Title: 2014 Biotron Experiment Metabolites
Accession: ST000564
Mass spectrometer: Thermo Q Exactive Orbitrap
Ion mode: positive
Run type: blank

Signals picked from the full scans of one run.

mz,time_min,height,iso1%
279.925,5.95,9.7e4,-
235.963,5.95,7.5e4,-
151.018,5.95,4.5e4,-
142.087,5.95,4.0e4,-
168.977,5.95,3.6e4,-
197.001,5.96,4.7e4,-
153.033,5.96,4.2e4,-
174.113,5.98,4.2e4,-
138.986,5.99,2.2e5,-
119.001,5.99,1.3e5,-
81.521,6.01,4.6e5,-
176.014,6.01,2.2e5,-
137.987,6.01,2.2e5,-
151.035,6.02,2.8e5,-
101.528,6.03,9.2e4,-
253.925,6.03,3.7e4,-
99.014,6.04,6.6e4,-
110.522,6.04,6.6e4,-
116.107,6.04,6.5e4,-
183.985,6.04,4.5e4,-
100.033,6.06,2.4e5,-
111.541,6.06,1.4e5,-
132.004,6.07,2.8e5,-
99.014,6.08,8.3e4,-
271.917,6.08,5.5e4,-
253.973,6.08,4.3e4,-
113.529,6.08,4.1e4,-
199.996,6.09,2.5e5,-
126.990,6.09,5.3e4,-
209.981,6.09,4.5e4,-
70.013,6.10,2.6e5,-
217.959,6.10,1.2e5,-
142.978,6.10,4.8e4,-
224.128,6.10,3.7e4,-
130.008,6.10,2.1e5,-
86.061,6.11,2.9e5,-
99.014,6.11,9.7e4,-
112.040,6.11,4.9e4,-
110.522,6.11,1.0e5,-
295.897,6.12,4.5e4,-
174.954,6.12,3.7e4,-
111.541,6.13,1.3e5,-
172.957,6.14,9.8e4,-
181.989,6.14,8.5e4,-
100.033,6.15,2.2e5,-
91.028,6.17,3.9e5,-
110.522,6.17,1.3e5,-
172.019,6.17,6.9e4,-
126.990,6.17,5.4e4,-
251.929,6.17,4.8e4,-
70.013,6.18,2.4e5,-
193.989,6.18,2.3e5,-
201.986,6.18,6.9e4,-
163.123,6.18,6.8e4,-
198.001,6.18,6.0e4,-
103.051,6.18,1.7e5,-
219.949,6.21,5.1e4,-
112.039,6.21,3.9e4,-
110.522,6.21,1.4e5,-
126.990,6.22,5.6e4,-
82.023,6.23,4.6e4,-
100.033,6.24,2.4e5,-
100.530,6.24,4.0e4,-
183.985,6.24,4.3e4,-
139.051,6.25,6.5e4,-
315.858,6.25,5.0e4,-
111.522,6.26,5.8e4,-
112.040,6.26,4.5e4,-
70.013,6.27,2.3e5,-
116.002,6.27,5.3e4,-
89.507,6.28,2.0e5,-
126.990,6.28,6.6e4,-
132.102,6.29,4.7e4,-
100.033,6.29,1.9e5,-
99.014,6.29,1.1e5,-
186.956,6.30,3.7e5,-
84.082,6.30,1.1e5,-
114.103,6.30,5.5e4,-
124.040,6.30,1.2e5,-
158.964,6.30,7.0e4,-
79.019,6.31,4.4e5,-
89.507,6.31,1.9e5,-
99.014,6.31,1.1e5,-
183.004,6.31,8.9e4,-
123.056,6.31,4.0e4,-
112.040,6.32,4.0e4,-
77.999,6.32,6.3e4,-
110.522,6.33,2.2e5,-
82.538,6.33,2.0e5,-
91.025,6.33,6.4e4,-
73.066,6.35,1.3e5,-
89.507,6.37,2.5e5,-
97.515,6.37,1.4e5,-
130.967,6.37,1.0e5,-
108.518,6.37,5.0e4,-
100.033,6.37,2.3e5,-
108.537,6.37,1.5e5,-
113.036,6.37,1.1e5,-
128.007,6.37,6.7e4,-
156.966,6.37,6.6e4,-
120.045,6.37,6.0e4,-
155.987,6.37,4.7e4,-
135.044,6.37,4.1e4,-
82.023,6.39,5.5e4,-
123.056,6.39,5.1e4,-
126.990,6.39,4.8e4,-
118.050,6.40,4.1e4,-
70.013,6.41,2.5e5,-
126.990,6.41,4.6e4,-
110.522,6.41,2.4e5,-
176.139,6.41,1.2e5,-
173.078,6.41,1.1e5,-
100.033,6.42,2.0e5,-
196.155,6.43,6.4e4,-
127.087,6.43,5.0e4,-
151.097,6.43,6.2e4,-
192.990,6.44,4.9e4,-
113.036,6.44,4.8e4,-
89.507,6.44,2.7e5,-
82.023,6.45,6.3e4,-
100.033,6.46,2.1e5,-
126.990,6.46,4.5e4,-
708.348,6.48,4.0e4,104
118.050,6.49,4.1e4,-
127.087,6.51,5.0e4,-
100.034,6.53,2.0e5,-
124.037,6.53,9.3e4,-
83.041,6.53,3.9e4,-
123.049,6.53,1.6e5,-
113.036,6.53,5.1e4,-
112.040,6.53,4.6e4,-
100.511,6.54,1.0e5,-
99.014,6.55,1.6e5,-
110.522,6.56,3.0e5,-
126.990,6.56,5.2e4,-
112.520,6.57,3.6e4,-
127.087,6.57,4.5e4,-
234.957,6.58,9.8e4,-
118.050,6.58,4.3e4,-
242.965,6.58,3.7e4,-
123.056,6.58,5.1e4,-
191.993,6.60,4.3e4,-
110.522,6.61,3.0e5,-
770.370,6.62,4.5e4,131
126.990,6.64,4.4e4,-
204.087,6.64,4.3e5,9
226.069,6.64,7.4e4,-
186.076,6.65,1.1e5,-
113.036,6.65,7.1e4,-
100.029,6.66,5.5e4,-
112.039,6.66,4.4e4,-
110.522,6.67,3.4e5,-
98.014,6.67,9.1e4,-
126.990,6.67,4.3e4,-
82.023,6.68,7.6e4,-
110.522,6.69,3.2e5,-
99.513,6.69,2.0e5,-
123.049,6.69,1.7e5,-
113.036,6.69,6.5e4,-
81.518,6.70,8.3e4,-
112.520,6.70,4.2e4,-
89.507,6.71,3.8e5,-
241.478,6.71,3.8e4,-
82.023,6.71,7.4e4,-
232.118,6.72,3.3e5,10
100.033,6.72,1.6e5,-
413.267,6.72,4.6e4,-
272.111,6.72,4.1e4,-
102.046,6.73,5.3e4,-
70.013,6.74,2.2e5,-
113.036,6.74,5.4e4,-
112.040,6.75,4.6e4,-
143.040,6.75,4.6e5,-
151.023,6.75,5.6e4,-
126.989,6.75,4.7e4,-
196.095,6.75,4.1e4,-
141.072,6.76,1.0e5,-
116.525,6.76,3.8e4,-
92.523,6.77,1.4e5,-
167.495,6.77,6.7e4,-
89.507,6.78,4.1e5,-
123.049,6.78,3.2e5,-
82.023,6.78,8.1e4,-
110.522,6.79,4.0e5,-
100.034,6.79,1.7e5,-
123.056,6.79,4.1e4,-
216.100,6.80,1.6e5,-
102.128,6.80,1.0e5,-
214.108,6.80,4.2e4,-
112.520,6.80,3.9e4,-
142.948,6.81,1.1e5,-
126.990,6.81,4.0e4,-
125.091,6.81,3.8e4,-
163.998,6.82,9.3e4,-
167.999,6.82,6.6e4,-
158.490,6.82,5.7e4,-
110.522,6.82,4.1e5,-
196.131,6.82,3.7e4,-
130.098,6.84,3.9e4,-
199.030,6.84,1.8e5,-
163.491,6.85,4.4e4,-
115.087,6.86,1.1e5,-
127.087,6.86,4.2e4,-
212.149,6.86,6.1e4,-
91.525,6.86,4.6e4,-
240.181,6.87,3.0e5,11
126.990,6.87,4.3e4,-
195.123,6.88,2.8e5,9
227.983,6.88,2.4e5,-
166.123,6.88,5.2e4,-
168.066,6.88,4.9e4,-
144.113,6.88,4.7e4,-
123.081,6.89,1.4e5,-
264.990,6.89,6.0e4,-
123.056,6.89,4.7e4,-
139.087,6.89,4.0e4,-
189.997,6.89,6.5e4,-
83.041,6.89,4.3e4,-
130.159,6.90,6.3e4,-
126.990,6.90,3.7e4,-
214.004,6.91,6.5e4,-
247.167,6.92,5.3e4,-
97.992,6.92,1.4e5,-
112.520,6.92,4.4e4,-
99.014,6.93,1.3e5,-
110.522,6.94,4.2e5,-
140.107,6.94,6.2e4,-
89.507,6.98,4.5e5,-
110.522,6.98,3.9e5,-
126.055,6.98,1.5e5,-
126.990,6.98,4.9e4,-
165.114,6.99,1.0e5,-
188.998,6.99,7.6e4,-
112.520,6.99,4.2e4,-
210.113,7.00,1.6e5,-
161.003,7.00,1.1e5,-
127.087,7.00,5.0e4,-
144.102,7.01,5.0e4,-
166.084,7.01,4.7e4,-
162.002,7.02,1.0e5,-
151.022,7.02,8.9e4,-
110.522,7.03,4.4e5,-
128.055,7.03,1.4e5,-
112.520,7.03,5.4e4,-
126.006,7.03,4.0e4,-
82.023,7.04,9.5e4,-
127.087,7.05,5.1e4,-
166.004,7.05,5.0e4,-
126.990,7.05,4.2e4,-
111.092,7.06,9.8e4,-
123.055,7.07,4.0e4,-
138.103,7.07,3.6e4,-
110.522,7.07,4.3e5,-
240.975,7.08,3.7e4,-
176.139,7.08,1.2e5,-
171.035,7.09,1.0e5,-
123.055,7.10,4.4e4,-
110.522,7.11,4.6e5,-
112.520,7.11,4.7e4,-
126.990,7.11,4.3e4,-
99.014,7.12,1.1e5,-
122.097,7.12,1.0e5,-
255.944,7.13,7.9e4,-
126.128,7.14,1.3e5,-
112.040,7.14,5.4e4,-
116.547,7.14,5.4e4,-
114.074,7.15,8.9e4,-
90.009,7.15,4.7e4,-
181.163,7.15,7.7e4,-
73.066,7.15,6.0e4,-
164.994,7.16,1.8e5,-
130.087,7.16,1.2e5,-
82.023,7.16,9.4e4,-
121.972,7.16,4.1e4,-
110.522,7.17,4.6e5,-
89.060,7.17,1.7e5,-
99.014,7.17,1.2e5,-
230.140,7.17,4.1e4,-
117.091,7.18,1.9e5,-
166.144,7.18,5.7e4,-
209.004,7.18,4.1e4,-
208.133,7.18,1.7e5,-
82.023,7.21,1.1e5,-
266.938,7.22,3.7e4,-
120.024,7.23,6.0e4,-
169.998,7.23,4.2e4,-
143.107,7.23,1.8e5,-
183.099,7.24,1.4e5,-
206.021,7.24,1.2e5,-
146.039,7.24,1.2e5,-
112.520,7.24,4.6e4,-
123.049,7.25,3.1e5,-
218.984,7.25,2.6e5,-
83.041,7.25,5.2e4,-
110.522,7.26,4.8e5,-
130.065,7.28,1.4e5,-
83.041,7.28,5.4e4,-
112.520,7.28,4.0e4,-
123.049,7.30,4.0e5,-
156.991,7.30,5.4e4,-
110.522,7.30,4.7e5,-
90.507,7.30,8.5e4,-
275.110,7.31,4.3e4,-
192.977,7.31,5.5e4,-
123.046,7.32,6.0e4,-
112.520,7.32,3.9e4,-
178.123,7.33,1.4e5,-
115.095,7.34,1.2e5,-
102.046,7.34,8.0e4,-
170.118,7.34,6.3e4,-
83.041,7.34,5.9e4,-
83.053,7.34,5.2e4,-
210.110,7.34,1.2e5,-
112.520,7.34,4.9e4,-
110.522,7.35,4.7e5,-
82.023,7.36,1.1e5,-
126.990,7.36,4.4e4,-
90.009,7.36,3.6e4,-
111.044,7.36,8.5e4,-
123.055,7.37,3.7e4,-
81.518,7.38,1.4e5,-
261.961,7.38,3.7e4,-
233.967,7.40,7.8e4,-
200.992,7.40,6.6e4,-
174.034,7.41,8.9e4,-
112.520,7.42,5.6e4,-
328.233,7.44,3.2e5,14
83.041,7.44,5.6e4,-
283.175,7.45,3.0e5,15
111.522,7.45,1.6e5,-
161.065,7.45,3.7e4,-
156.042,7.45,2.4e5,-
99.014,7.46,1.1e5,-
224.126,7.46,3.7e4,-
90.507,7.47,9.1e4,-
102.013,7.47,4.1e4,-
204.025,7.48,1.3e5,-
111.044,7.49,7.7e4,-
102.007,7.50,9.3e4,-
139.076,7.50,6.4e4,-
213.114,7.50,4.3e4,-
274.993,7.51,6.1e4,-
225.110,7.51,1.3e5,-
197.993,7.52,8.3e4,-
83.053,7.52,4.9e4,-
210.009,7.52,4.6e4,-
222.110,7.52,4.0e4,-
102.013,7.52,3.9e4,-
171.006,7.53,1.2e5,-
124.040,7.53,9.2e4,-
111.056,7.53,6.8e4,-
91.505,7.53,5.5e4,-
156.102,7.53,4.7e4,-
123.055,7.53,3.8e4,-
192.139,7.53,1.6e5,-
99.014,7.53,1.1e5,-
112.520,7.54,4.6e4,-
123.046,7.55,6.1e4,-
114.559,7.55,3.8e4,-
124.040,7.56,9.6e4,-
179.003,7.56,7.1e4,-
314.181,7.57,4.3e4,-
90.009,7.57,4.1e4,-
208.095,7.57,1.1e5,-
319.137,7.57,5.0e4,-
181.009,7.57,4.6e4,-
113.097,7.57,3.6e4,-
187.046,7.58,7.9e4,-
123.046,7.58,5.6e4,-
231.170,7.59,6.7e4,-
83.082,7.59,5.4e4,-
186.113,7.59,4.8e4,-
112.520,7.60,4.4e4,-
123.046,7.61,5.4e4,-
89.009,7.62,3.6e4,-
102.007,7.62,1.0e5,-
83.041,7.62,6.8e4,-
349.184,7.65,3.7e5,15
372.259,7.65,1.1e5,-
99.014,7.65,1.1e5,-
327.201,7.65,1.0e5,-
222.149,7.65,4.9e4,-
190.979,7.66,9.2e4,-
150.128,7.66,6.8e4,-
83.040,7.66,5.5e4,-
91.025,7.67,5.1e4,-
112.520,7.67,5.6e4,-
119.086,7.68,4.1e4,-
182.115,7.68,4.0e4,-
130.509,7.69,3.8e5,-
104.009,7.69,7.6e4,-
160.133,7.69,4.7e4,-
151.005,7.69,4.3e4,-
369.545,7.69,3.8e4,-
180.100,7.69,2.5e5,-
137.530,7.69,3.6e4,-
148.034,7.70,8.9e4,-
104.532,7.70,7.0e4,-
124.040,7.71,1.1e5,-
203.176,7.71,6.2e4,-
